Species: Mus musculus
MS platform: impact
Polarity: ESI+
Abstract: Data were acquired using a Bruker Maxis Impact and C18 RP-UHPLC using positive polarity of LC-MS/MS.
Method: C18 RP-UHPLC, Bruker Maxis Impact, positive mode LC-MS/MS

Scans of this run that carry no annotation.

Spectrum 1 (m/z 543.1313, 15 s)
>40% | 365.1046	543.1306
10-40% | 201.9313	363.9852
<10% | 163.9736	169.9886	180.9028	185.9575	196.8747	203.0527	203.9284	212.8511	332.0378	348.0114	365.9834	366.1038	541.1829

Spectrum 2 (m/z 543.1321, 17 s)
>40% | 365.1043
10-40% | 366.1087	543.1306
<10% | 126.0205	130.0466	136.0619	137.0441	148.0032	163.9770	199.0705	201.9324	203.0519	231.0407	270.0628	272.0636	291.0694	310.0544	541.1751

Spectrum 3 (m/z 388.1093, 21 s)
>40% | 84.0435	130.0480	137.0448	177.0315	231.0416
10-40% | 131.0455	136.0746	140.0169	142.0311	179.0471	185.0356	208.0593	235.0182	238.0688	243.0423	245.0573	257.0763	386.1015

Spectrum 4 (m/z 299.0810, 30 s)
>40% | 136.0600
10-40% | 152.0567	166.0705
<10% | 84.0804	97.0279	119.0334	125.0593	135.0272	137.0617	149.0428	153.0396	167.0575	169.0352

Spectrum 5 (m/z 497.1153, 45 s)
>40% | 136.0604
10-40% | 177.0313	348.0697	437.1501
<10% | 130.0480	131.0444	137.0637	142.0853	184.0959	231.0419	259.1105	261.1258	292.0916	293.0975	335.0826	349.0701	428.0356	438.1574

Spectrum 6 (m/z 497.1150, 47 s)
>40% | 136.0604
10-40% | 177.0314	348.0688	437.1504
<10% | 130.0477	137.0620	142.0860	159.0591	175.0520	184.0964	231.0430	259.1096	261.1267	293.0973	334.1240	335.0846	428.0344	438.1564

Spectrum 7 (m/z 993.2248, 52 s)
>40% | 464.1277	566.1940	993.2237
10-40% | 306.0751	348.0696	437.1499	567.1994	568.1891	646.1620
<10% | 159.0558	177.0309	250.0942	419.1071	465.1288	517.1221	548.1834	647.1644	864.1818

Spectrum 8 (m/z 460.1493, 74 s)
>40% | 136.0599
10-40% | 137.0628	145.0307
<10% | 163.0412	298.0952	457.1641

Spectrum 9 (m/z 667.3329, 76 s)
>40% | 622.0298
10-40% | 623.0388	667.3360
<10% | 110.0678	423.1975	437.1517	451.1899	510.7696	540.0022	558.0243	566.1890

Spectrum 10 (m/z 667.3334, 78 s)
>40% | 622.0290
10-40% | 566.1981	623.0312	667.3303
<10% | 157.0950	293.0941	437.1506	540.0055

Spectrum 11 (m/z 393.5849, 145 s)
>40% | 136.0604
10-40% | 243.0860	341.1232
<10% | 119.0335	137.0625	159.0895	172.0856	178.0718	198.0644	210.1021	216.0749	226.0976	232.0813	244.0905	323.1136	330.0588	334.0943	359.1340

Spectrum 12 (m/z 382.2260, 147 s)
>40% | 129.1015	156.0749
10-40% | 84.0811	110.0700	130.1028	157.0793	169.1338	186.1247	197.1270	269.1563
<10% | 114.0533	166.0575	223.1515	251.1499	281.1605	368.2322

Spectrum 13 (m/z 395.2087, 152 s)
>40% | 136.0605
10-40% | 243.0878	341.1198
<10% | 129.1016	130.0477	137.0628	172.0843	178.0752	185.0895	198.1058	211.1104	229.0806	232.0849	244.0896

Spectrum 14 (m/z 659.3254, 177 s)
>40% | 230.1129
10-40% | 136.0720	213.0855	231.1120	388.1447	459.1802
<10% | 70.0661	129.1026	133.0566	145.0624	197.1251	199.0678	200.1384	259.1009	301.1519	398.2018	559.2905	630.3633

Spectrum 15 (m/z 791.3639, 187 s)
>40% | 136.0747	148.0579	263.0865	349.1605	448.2295	561.3143	562.2729	772.4092	773.4136
10-40% | 193.0964	227.0646	237.1329	245.0764	256.1286	331.1514	351.1740	391.1969	663.2607

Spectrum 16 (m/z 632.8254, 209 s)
>40% | 323.0805
10-40% | 162.0202	179.0476	308.0890	324.0818
<10% | 120.0809	129.1012	133.0850	156.0766	168.0096	169.1331	180.0468	229.0827	233.0590	245.0585	309.0924	325.0810	504.1447

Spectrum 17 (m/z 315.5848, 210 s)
>40% | 84.0440	142.0290	154.0597	155.0665	168.0091	229.0813
10-40% | 76.0213	104.0469	116.0143	120.0431	130.0500	132.0538	149.0621	156.0733	157.0459	162.0184	218.0207
<10% | 137.0423

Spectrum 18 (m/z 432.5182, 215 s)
>40% | 159.0820
10-40% | 127.1121	162.0209	179.0468	202.1237	287.1414	359.1602
<10% | 84.0426	104.0506	109.0987	120.0804	129.1002	130.0473	233.0553	354.1439	409.6649	410.1534	418.1756

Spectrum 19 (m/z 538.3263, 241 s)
>40% | 148.0028
10-40% | 484.2470	502.2588	520.2651
<10% | 120.0792	149.0044	149.9988	377.2525	395.2533	413.2632	414.2624	464.2626	485.2534	503.2657	504.2551	518.2244	521.2761	536.2351

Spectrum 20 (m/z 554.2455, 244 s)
>40% | 554.2461
10-40% | 536.2354	537.2376
<10% | 87.0431	355.2657	462.2715	500.2157	518.2264	519.2291	536.7416	537.2908	538.2347	545.2288	545.2566

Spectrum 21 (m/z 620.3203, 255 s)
>40% | 540.0051
10-40% | 331.9522	393.9698	413.9770	415.9724	455.9870	475.9921	477.9889	541.0062	558.0151
<10% | 269.9345	287.9474	289.9413	351.9588	353.9532	373.9631	457.9828	478.9859

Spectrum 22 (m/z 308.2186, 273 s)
>40% | 151.0742
10-40% | 123.0803	152.0788	191.1063	276.1943
<10% | 177.0943	231.0869	290.2001

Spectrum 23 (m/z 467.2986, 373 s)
>40% | 467.2978
10-40% | 465.2845
<10% | 239.1975

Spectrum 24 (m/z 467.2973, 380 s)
>40% | 467.2974
10-40% | 465.2831
<10% | 419.1713	437.1876	465.1977

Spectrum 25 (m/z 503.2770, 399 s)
>40% | 467.2975
10-40% | 459.2449	465.2778	468.3009	503.2716
<10% | 469.3046

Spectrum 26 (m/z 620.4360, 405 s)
>40% | 540.0057
10-40% | 393.9703	413.9767	415.9737	455.9887	475.9929	477.9886	541.0091	558.0148
<10% | 133.0848	277.2162	289.9414	291.9379	331.9530	351.9589	395.9661	457.9834	559.3834

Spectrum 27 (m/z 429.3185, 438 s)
>40% | 429.3192
10-40% | 339.2191	373.2245
<10% | 321.2111	355.2093	357.2300	371.1877	374.2155

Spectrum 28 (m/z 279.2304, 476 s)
>40% | 279.2315
10-40% | 124.0510
<10% | 137.0585	149.0156

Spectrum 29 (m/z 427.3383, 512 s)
>40% | 427.3390
<10% | 425.3533

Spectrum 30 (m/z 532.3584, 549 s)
>40% | 532.3599
<10% | 144.0752	530.4925

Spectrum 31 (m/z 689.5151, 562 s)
>40% | 689.5183
<10% | 190.8976

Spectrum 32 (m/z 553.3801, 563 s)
>40% | 550.6285	551.6326	553.3844
<10% | 298.3435	551.3544

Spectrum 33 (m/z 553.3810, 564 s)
>40% | 550.6299	551.6304	553.3802

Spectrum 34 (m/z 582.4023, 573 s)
>40% | 582.4024
<10% | 579.3582

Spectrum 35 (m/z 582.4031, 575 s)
>40% | 582.4022
<10% | 558.0144

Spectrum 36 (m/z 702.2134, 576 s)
>40% | 223.0614	299.0602	355.0681	356.0715	359.0265
10-40% | 225.0428	281.0523	285.0086	297.0801	300.0603	341.0157	357.0663	360.0304	371.1009	429.0893
<10% | 224.0617	373.0853	430.0885

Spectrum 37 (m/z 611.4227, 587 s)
>40% | 611.4236

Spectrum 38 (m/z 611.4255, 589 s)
>40% | 611.4230	611.9242
<10% | 611.3505

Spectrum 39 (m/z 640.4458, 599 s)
>40% | 640.4441
<10% | 117.0878
